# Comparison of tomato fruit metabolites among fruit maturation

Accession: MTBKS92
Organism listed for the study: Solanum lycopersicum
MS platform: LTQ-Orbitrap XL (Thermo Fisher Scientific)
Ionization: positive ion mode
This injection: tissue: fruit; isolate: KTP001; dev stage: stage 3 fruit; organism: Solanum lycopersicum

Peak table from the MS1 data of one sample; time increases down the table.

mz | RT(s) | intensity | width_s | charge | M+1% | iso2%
322.107 | 86 | 8.2e4 | 9 | - | - | -
268.946 | 86 | 7.0e4 | 16 | - | - | -
206.026 | 86 | 5.9e4 | 33 | - | - | -
663.843 | 86 | 5.2e4 | 11 | - | - | -
182.084 | 87 | 3.0e5 | 7 | - | - | -
374.108 | 87 | 2.2e5 | 8 | - | - | -
226.011 | 87 | 1.5e5 | 7 | - | - | -
578.076 | 87 | 9.1e4 | 22 | - | - | -
327.030 | 87 | 8.5e4 | 7 | - | - | -
577.963 | 87 | 7.2e4 | 12 | - | - | -
578.067 | 87 | 6.5e4 | 11 | - | - | -
577.972 | 87 | 6.2e4 | 14 | - | - | -
376.233 | 87 | 4.8e4 | 14 | - | - | -
318.191 | 87 | 4.5e4 | 13 | - | - | -
658.191 | 87 | 3.9e4 | 22 | - | - | -
142.050 | 87 | 3.7e4 | 26 | - | - | -
131.750 | 87 | 3.5e4 | 10 | - | - | -
147.044 | 89 | 2.4e5 | 6 | - | - | -
123.044 | 89 | 1.9e5 | 7 | - | - | -
119.049 | 89 | 1.5e5 | 7 | - | - | -
170.045 | 89 | 1.3e5 | 8 | - | - | -
427.017 | 89 | 1.0e5 | 31 | - | - | -
577.918 | 89 | 7.8e4 | 8 | - | - | -
578.113 | 89 | 7.7e4 | 12 | - | - | -
578.004 | 89 | 7.2e4 | 13 | - | - | -
294.155 | 89 | 6.6e4 | 8 | - | - | -
428.212 | 89 | 6.5e4 | 10 | - | - | -
182.070 | 89 | 6.5e4 | 4 | - | - | -
577.940 | 89 | 6.3e4 | 11 | - | - | -
524.197 | 89 | 5.0e4 | 5 | - | - | -
793.918 | 89 | 4.0e4 | 16 | - | - | -
408.186 | 89 | 3.5e4 | 11 | - | - | -
319.150 | 90 | 2.5e5 | 7 | - | - | -
199.270 | 90 | 1.6e5 | 26 | - | - | -
327.018 | 90 | 1.6e5 | 7 | - | - | -
182.085 | 90 | 1.4e5 | 5 | - | - | -
578.018 | 90 | 9.4e4 | 13 | - | - | -
369.129 | 90 | 9.3e4 | 5 | - | - | -
182.088 | 90 | 8.5e4 | 8 | - | - | -
578.092 | 90 | 8.2e4 | 11 | - | - | -
